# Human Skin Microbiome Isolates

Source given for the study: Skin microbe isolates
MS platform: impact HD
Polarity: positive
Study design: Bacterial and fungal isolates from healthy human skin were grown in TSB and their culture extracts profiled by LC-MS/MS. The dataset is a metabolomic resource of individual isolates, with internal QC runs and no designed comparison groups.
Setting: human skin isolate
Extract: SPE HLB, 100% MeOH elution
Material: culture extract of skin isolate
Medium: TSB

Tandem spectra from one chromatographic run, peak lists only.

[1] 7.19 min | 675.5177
<mzs>675.5183 321.2273 377.2581 673.4931 322.2351 551.3181 378.2555 495.2650 607.3864</mzs>
<intensities>100 6 5 2 1 1 1 1 1</intensities>

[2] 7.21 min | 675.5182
<mzs>675.5182 321.2301 377.2590 495.2598 378.2604 322.2319 551.3381 141.1027 607.3875 673.4869 171.0407</mzs>
<intensities>100 7 6 2 2 2 1 1 1 1 1</intensities>

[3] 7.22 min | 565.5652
<mzs>282.2659 310.2992 283.2697 327.3256 311.3013 299.2953 309.3132 281.2818 312.3098 300.2975 328.3288</mzs>
<intensities>100 84 19 18 18 17 16 13 7 6 5</intensities>

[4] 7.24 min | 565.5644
<mzs>310.2993 282.2665 311.3027 283.2709 299.2937 327.3253 281.2809 309.3176 328.3281 300.2980 565.5671</mzs>
<intensities>100 87 28 22 19 19 19 13 6 6 5</intensities>

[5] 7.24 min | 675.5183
<mzs>675.5187 377.2585 321.2298 378.2631 115.0586 322.2350 551.3179 162.8864 151.0869</mzs>
<intensities>100 8 6 2 2 2 2 1 1</intensities>

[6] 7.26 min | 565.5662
<mzs>282.2659 310.2996 327.3254 281.2838 283.2707 311.3015 299.2935 309.3158 300.2958 284.2789 312.3073</mzs>
<intensities>100 97 22 21 20 17 16 16 6 6 5</intensities>

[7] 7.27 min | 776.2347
<mzs>355.0609 299.0498 359.0201 223.0462 356.0625 284.9969 429.0828 371.0933 357.0614 360.0196 341.0094 281.0375 300.0517 225.0271</mzs>
<intensities>100 47 43 35 35 28 26 23 21 16 15 14 13 12</intensities>

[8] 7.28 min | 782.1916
<mzs>782.1907 356.0642 355.0615 357.0578 358.0604 299.0534 361.0175 223.0459 359.0181 301.0507 285.9927 286.9935 167.0367 300.0466</mzs>
<intensities>100 14 13 13 8 8 7 6 6 6 5 4 4 4</intensities>

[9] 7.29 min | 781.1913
<mzs>781.1913 355.0615 357.0585 356.0603 299.0505 223.0459 361.0211 359.0208 431.0824 360.0249 371.0925 284.9980 300.0533 225.0266</mzs>
<intensities>100 35 29 22 13 12 11 11 10 9 9 9 8 8</intensities>

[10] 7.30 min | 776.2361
<mzs>355.0608 299.0501 359.0207 356.0626 223.0469 284.9970 371.0917 357.0594 429.0827 281.0374 341.0096 300.0492 360.0204 361.0154</mzs>
<intensities>100 41 37 36 30 28 26 19 16 13 13 11 11 11</intensities>

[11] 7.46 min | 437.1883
<mzs>437.1906 435.2675 229.1344 326.1985 435.2131 279.1161 267.1014 211.1276</mzs>
<intensities>100 11 9 8 7 5 5 5</intensities>

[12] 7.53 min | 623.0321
<mzs>540.0036 623.0317 477.9857 558.0157 393.9627 475.9898 455.9836 415.9663 413.9707 331.9439 541.0065 351.9500 289.9309 457.9788</mzs>
<intensities>100 94 43 29 24 23 19 13 13 12 10 8 7 6</intensities>

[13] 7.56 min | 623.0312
<mzs>540.0043 623.0323 477.9860 558.0162 475.9902 393.9631 455.9826 413.9708 415.9675 331.9445 541.0071 351.9500 457.9821 289.9343</mzs>
<intensities>100 89 40 34 25 22 21 14 13 12 11 9 7 6</intensities>

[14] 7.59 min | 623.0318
<mzs>540.0038 623.0318 477.9856 558.0165 393.9630 475.9899 455.9827 413.9708 415.9672 331.9449 541.0060 351.9505 289.9311 457.9797</mzs>
<intensities>100 82 40 34 22 22 19 16 14 13 10 8 8 6</intensities>

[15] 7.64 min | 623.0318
<mzs>540.0038 623.0320 477.9857 558.0159 393.9629 475.9895 455.9822 331.9435 413.9715 415.9659 541.0050 351.9506 289.9308 457.9778</mzs>
<intensities>100 97 43 36 23 22 18 15 14 13 10 8 7 7</intensities>

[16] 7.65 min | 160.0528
<mzs>130.0386 132.0551 160.0517 143.0482 115.0248 117.0313 131.0418 158.0378 142.0395 116.0309</mzs>
<intensities>100 37 36 31 26 16 12 8 8 4</intensities>

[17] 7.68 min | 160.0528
<mzs>130.0381 160.0517 132.0544 143.0473 115.0257 117.0284 131.0463 142.0403 144.0527 116.0256 103.0236 105.0391</mzs>
<intensities>100 56 39 34 24 14 12 10 8 7 6 5</intensities>

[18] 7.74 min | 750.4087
<mzs>709.3813 711.3818 710.3859 712.3870 713.3814</mzs>
<intensities>100 55 54 25 7</intensities>

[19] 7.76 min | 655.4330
<mzs>460.2912 655.4354 445.2679 461.2955 446.2722 462.3022 417.2319 443.2870</mzs>
<intensities>100 84 33 30 16 8 5 4</intensities>

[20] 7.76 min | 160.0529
<mzs>130.0384 143.0472 160.0528 132.0534 115.0277 131.0432 117.0325 142.0401 103.0225</mzs>
<intensities>100 34 33 21 20 16 9 7 5</intensities>

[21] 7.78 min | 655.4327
<mzs>460.2896 655.4343 445.2665 461.2923 446.2670 255.1197 244.1138 443.2913 283.2495 462.3004 478.2978 417.2250</mzs>
<intensities>100 95 35 33 9 6 5 5 5 5 4 4</intensities>

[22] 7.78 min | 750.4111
<mzs>709.3834 710.3875 711.3815 712.3871 713.3870</mzs>
<intensities>100 52 51 23 5</intensities>

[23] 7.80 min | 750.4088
<mzs>709.3840 711.3822 710.3850 712.3849 693.3527</mzs>
<intensities>100 56 48 20 5</intensities>

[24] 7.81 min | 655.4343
<mzs>655.4321 460.2915 445.2667 461.2940 446.2690 537.4873 283.2521</mzs>
<intensities>100 93 29 28 8 5 4</intensities>

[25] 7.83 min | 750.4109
<mzs>709.3831 711.3809 710.3849 712.3859 713.3842</mzs>
<intensities>100 49 44 23 5</intensities>

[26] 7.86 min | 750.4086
<mzs>709.3825 711.3812 710.3848 712.3839</mzs>
<intensities>100 54 41 18</intensities>

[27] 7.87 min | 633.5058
<mzs>633.5062 474.3120 321.2318 377.2557 631.5572 322.2364 630.5609</mzs>
<intensities>100 3 2 2 2 2 2</intensities>

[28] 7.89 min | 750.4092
<mzs>709.3817 711.3812 710.3861 712.3851 713.3839</mzs>
<intensities>100 56 49 21 4</intensities>

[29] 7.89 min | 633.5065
<mzs>633.5074 321.2308 630.5640 377.2553 530.3701 474.3100 223.0782 322.2333 314.2642 531.3760 631.4655</mzs>
<intensities>100 6 2 2 2 1 1 1 1 1 1</intensities>

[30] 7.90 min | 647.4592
<mzs>647.4602 347.1683 608.4179 441.2852 609.4251 442.2889 291.1024 385.2222 591.3976 147.0914 524.4695 189.1438 645.3192 645.5478</mzs>
<intensities>100 20 15 15 9 9 9 5 4 4 4 4 4 4</intensities>

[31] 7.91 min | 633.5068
<mzs>633.5062 321.2290 474.3081 377.2674 313.2595 631.4888 111.0526 322.2381 630.5631 184.8712 631.4235 218.0558 80.9139</mzs>
<intensities>100 6 2 2 1 1 1 1 1 1 1 1 1</intensities>

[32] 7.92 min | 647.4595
<mzs>647.4595 441.2890 347.1663 442.2896 608.4185 291.1046 147.0918 348.1702 591.3994 645.5531 609.4257 189.1428 404.2317 645.3713</mzs>
<intensities>100 16 13 9 7 5 5 4 4 4 4 3 2 2</intensities>

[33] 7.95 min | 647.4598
<mzs>647.4589 347.1700 441.2880 608.4155 291.1025 147.0952 385.2202 442.2892 189.1429 348.1659 591.4000 645.4939 609.4390 586.5025</mzs>
<intensities>100 16 15 10 8 6 6 5 4 4 3 3 3 3</intensities>

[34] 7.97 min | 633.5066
<mzs>633.5063 321.2315 377.2609 322.2296 378.2638 313.2653 131.0065 631.5687 158.9423 630.5534 355.2701</mzs>
<intensities>100 8 3 2 1 1 1 1 1 1 1</intensities>

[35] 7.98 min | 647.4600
<mzs>647.4589 347.1670 441.2864 147.0971 591.3968 524.4701 348.1807 645.5466 403.2313 385.2272 423.1914 442.2905 479.2570 189.1405</mzs>
<intensities>100 16 11 6 6 5 5 4 4 4 3 3 3 3</intensities>

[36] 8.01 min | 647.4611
<mzs>647.4622 441.2826 347.1660 147.0920 291.1046 403.2278 197.0578 591.3912 385.2203 158.9410 120.9389 348.1715 645.5502 442.2890</mzs>
<intensities>100 20 17 11 8 7 7 6 6 5 5 5 5 5</intensities>

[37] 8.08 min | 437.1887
<mzs>437.1886 303.1080 326.1959 267.0922</mzs>
<intensities>100 15 10 9</intensities>

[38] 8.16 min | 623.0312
<mzs>540.0045 623.0328 477.9855 558.0141 393.9632 475.9917 455.9819 413.9695 415.9649 331.9435 541.0049 351.9514 329.9489 457.9790</mzs>
<intensities>100 90 46 38 29 23 18 15 13 13 12 10 7 7</intensities>

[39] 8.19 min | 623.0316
<mzs>540.0046 623.0323 477.9871 558.0143 455.9841 475.9895 393.9614 413.9702 331.9454 415.9659 351.9529 541.0028 269.9217 289.9303</mzs>
<intensities>100 82 41 29 21 20 20 16 14 14 11 11 7 7</intensities>

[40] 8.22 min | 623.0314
<mzs>540.0038 623.0324 477.9868 558.0176 393.9643 475.9895 415.9661 455.9832 331.9415 413.9689 541.0070 290.9170 457.9787 478.9839</mzs>
<intensities>100 95 37 35 26 20 18 17 14 12 9 8 8 6</intensities>

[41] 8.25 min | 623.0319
<mzs>540.0053 623.0320 477.9848 558.0159 475.9888 393.9631 455.9837 415.9685 413.9700 351.9510 457.9787 289.9320 331.9436 541.0104</mzs>
<intensities>100 97 43 34 30 24 19 18 14 10 8 8 8 7</intensities>

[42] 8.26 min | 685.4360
<mzs>685.4365 683.4321</mzs>
<intensities>100 1</intensities>

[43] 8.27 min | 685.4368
<mzs>685.4372</mzs>
<intensities>100</intensities>

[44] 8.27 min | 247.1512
<mzs>124.0595 148.0627 165.0905 107.0321</mzs>
<intensities>100 22 11 7</intensities>

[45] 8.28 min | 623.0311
<mzs>540.0046 623.0316 477.9842 558.0140 475.9884 393.9637 455.9841 415.9645 331.9438 413.9702 541.0081 351.9522 457.9749 289.9310</mzs>
<intensities>100 96 45 31 28 23 23 18 13 12 11 9 7 7</intensities>

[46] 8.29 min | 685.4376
<mzs>685.4371</mzs>
<intensities>100</intensities>

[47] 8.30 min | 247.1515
<mzs>124.0597 148.0622 107.0303 165.0930 125.0619</mzs>
<intensities>100 27 13 7 6</intensities>

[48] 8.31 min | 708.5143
<mzs>607.3922 495.2630 551.3264 663.4570 608.3958 552.3293 664.4584 496.2665 439.1992 609.3978 553.3253 497.2776 665.4704 706.4774</mzs>
<intensities>100 92 89 68 51 43 37 36 18 8 7 6 6 6</intensities>

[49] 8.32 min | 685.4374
<mzs>685.4377</mzs>
<intensities>100</intensities>

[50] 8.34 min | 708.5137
<mzs>551.3261 607.3917 495.2630 663.4531 664.4581 552.3316 608.3931 496.2683 439.1951 553.3323 665.4575 609.4022 497.2712 440.1988</mzs>
<intensities>100 96 86 60 52 45 45 31 19 11 11 9 6 5</intensities>

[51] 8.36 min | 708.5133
<mzs>551.3258 495.2643 607.3930 663.4539 608.3937 664.4567 552.3307 496.2654 439.1968 609.3963 665.4615 553.3334 440.2014</mzs>
<intensities>100 88 85 63 50 33 31 31 20 8 7 7 6</intensities>

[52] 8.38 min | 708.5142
<mzs>551.3269 607.3890 495.2640 663.4555 608.3938 664.4570 552.3304 496.2658 439.2013 665.4569 609.3943 553.3320 497.2682 440.2010</mzs>
<intensities>100 84 76 74 37 36 35 25 20 12 9 5 5 5</intensities>

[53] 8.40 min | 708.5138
<mzs>551.3271 495.2624 607.3906 663.4563 608.3956 552.3311 664.4568 496.2662 439.1967 665.4607 553.3329 609.3935 440.1972 497.2676</mzs>
<intensities>100 96 79 50 38 36 26 21 15 11 8 5 5 5</intensities>

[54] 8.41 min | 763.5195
<mzs>101.0402 551.3295 495.2623 607.3878 102.0973 102.0444 608.3901 226.9357 663.4619</mzs>
<intensities>100 14 12 10 6 5 5 5 4</intensities>

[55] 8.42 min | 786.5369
<mzs>124.0597 607.3898 122.0692 105.0395 663.4532 551.3289 495.2616 664.4578 552.3294 608.3893 496.2683 125.0619 439.1936 106.0451</mzs>
<intensities>100 58 50 42 42 38 31 17 16 15 13 8 7 4</intensities>

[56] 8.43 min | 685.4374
<mzs>685.4374</mzs>
<intensities>100</intensities>

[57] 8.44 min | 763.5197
<mzs>101.0409 551.3235 495.2668 663.4498 608.3901 437.1907 664.4509 607.4108 226.9339</mzs>
<intensities>100 16 13 11 10 5 5 4 4</intensities>

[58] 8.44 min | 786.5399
<mzs>124.0597 551.3289 495.2648 607.3904 663.4550 122.0692 105.0399 608.3953 552.3287 664.4556 496.2687 125.0574 665.4607 439.1976</mzs>
<intensities>100 45 45 45 35 34 26 16 16 15 11 11 8 6</intensities>

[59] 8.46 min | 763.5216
<mzs>101.0404 495.2694 607.3869 102.0974 551.3283 102.0445 761.5435 663.4497 439.2152 665.4552</mzs>
<intensities>100 12 10 9 8 8 6 6 6 5</intensities>

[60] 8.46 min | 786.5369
<mzs>124.0595 551.3286 122.0686 607.3909 663.4540 105.0395 495.2621 608.3972 664.4567 496.2631 552.3309 106.0443 665.4609 439.1970</mzs>
<intensities>100 56 53 47 43 39 33 24 17 13 11 10 8 8</intensities>
